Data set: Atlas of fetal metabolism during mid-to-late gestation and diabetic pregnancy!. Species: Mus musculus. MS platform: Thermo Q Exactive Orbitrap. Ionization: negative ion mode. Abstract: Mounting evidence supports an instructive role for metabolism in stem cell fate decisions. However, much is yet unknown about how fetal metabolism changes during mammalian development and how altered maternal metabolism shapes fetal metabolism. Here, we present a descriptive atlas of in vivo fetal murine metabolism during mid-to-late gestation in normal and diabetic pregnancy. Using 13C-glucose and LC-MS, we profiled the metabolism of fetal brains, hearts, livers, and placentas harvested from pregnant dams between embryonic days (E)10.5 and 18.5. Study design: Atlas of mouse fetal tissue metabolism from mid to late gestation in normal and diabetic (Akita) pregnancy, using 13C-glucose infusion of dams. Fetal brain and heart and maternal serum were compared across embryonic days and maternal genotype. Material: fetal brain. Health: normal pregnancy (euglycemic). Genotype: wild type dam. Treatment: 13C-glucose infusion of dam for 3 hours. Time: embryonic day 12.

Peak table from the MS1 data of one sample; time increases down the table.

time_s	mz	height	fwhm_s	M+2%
697	584.0407	4.6e4	17	-
697	289.0085	4.2e4	17	-
697	497.0628	4.0e4	17	-
697	113.0227	2.3e4	283	-
697	174.0390	1.8e4	35	-
697	187.1188	1.7e4	24	-
697	210.0032	1.1e4	24	-
700	271.4716	1.6e5	32	-
700	182.9558	6.0e4	95	-
700	196.8933	5.3e4	42	-
700	524.9903	4.3e4	32	-
700	526.9972	3.0e4	24	-
700	559.9265	2.6e4	28	-
700	184.9526	2.3e4	52	-
700	182.9793	2.2e4	52	-
700	274.8710	1.6e4	28	-
700	272.4699	1.6e4	28	-
704	143.9139	1.6e5	52	-
704	233.0289	8.6e4	21	-
704	236.0389	3.4e4	14	-
704	183.0298	3.3e4	17	-
704	145.0125	3.3e4	21	-
704	159.1122	3.3e4	24	-
704	235.0357	3.1e4	17	-
704	234.0322	2.7e4	17	-
704	525.9936	2.4e4	24	-
704	641.9263	2.3e4	24	-
704	548.9662	1.9e4	28	-
704	581.9081	1.8e4	28	-
704	663.9067	1.8e4	28	-
704	272.9769	1.3e4	17	-
704	362.0492	1.0e4	24	-
704	147.0190	1.0e4	14	-
704	443.0179	9.6e3	35	-
704	619.9567	8.9e3	21	-
707	565.9297	5.4e4	28	19
707	152.9253	2.6e4	97	-
707	144.9141	1.6e4	45	-
707	587.9127	1.5e4	32	-
707	187.9037	1.4e4	42	-
707	279.0715	1.3e4	21	-
707	583.9298	9.9e3	17	-
707	403.5560	9.4e3	21	-
711	171.0282	4.2e4	21	-
711	173.0349	2.4e4	25	-
711	127.0384	1.7e4	112	-
711	172.0314	1.6e4	14	-
711	141.0540	9.2e3	49	-
715	94.9913	8.0e4	35	-
715	182.8967	4.3e4	49	-
715	140.9811	3.9e4	21	-
715	196.9272	1.6e4	84	-
715	184.8926	1.5e4	238	-
715	273.8898	9.0e3	35	-
718	485.1963	2.1e4	28	-
718	307.9938	1.7e4	70	-
718	116.9127	1.6e4	41	-
718	184.9364	1.5e4	55	-
718	116.9215	1.4e4	38	-
718	116.8933	1.4e4	35	-
718	258.8905	1.3e4	66	-
718	210.0790	9.6e3	97	-
718	282.9049	9.6e3	28	-
718	76.9897	9.3e3	76	-
722	323.1443	1.5e5	28	-
722	224.9143	4.3e4	73	-
722	176.9405	3.8e4	80	-
722	136.9479	3.7e4	90	-
722	216.8523	3.3e4	28	-
722	204.9116	2.9e4	76	-
722	316.8885	2.9e4	67	-
722	246.9285	2.8e4	38	-
722	345.1260	2.8e4	24	-
722	99.9240	2.6e4	52	-
722	268.0699	2.4e4	70	-
722	290.0278	2.2e4	70	-
722	134.8929	1.9e4	51	-
722	156.9194	1.9e4	41	-
722	116.9226	1.6e4	38	-
722	264.9070	1.6e4	66	-
722	294.9026	1.2e4	35	-
722	294.8297	1.1e4	21	-
722	116.9605	1.1e4	25	-
722	314.8846	9.7e3	21	-
722	96.9832	9.6e3	73	-
722	195.9120	9.5e3	32	-
722	172.9749	9.0e3	24	-
722	189.9570	9.0e3	28	-
725	272.8820	1.7e5	45	-
725	114.9324	1.0e5	45	-
725	250.0353	6.2e4	87	-
725	118.9252	5.7e4	45	-
725	196.9018	5.1e4	45	-
725	273.8819	3.6e4	42	-
725	192.9180	2.4e4	84	-
725	138.9088	2.4e4	38	-
725	254.9178	2.1e4	60	-
725	272.0174	1.8e4	70	-
725	350.8587	1.7e4	38	-
725	172.0235	1.5e4	21	-
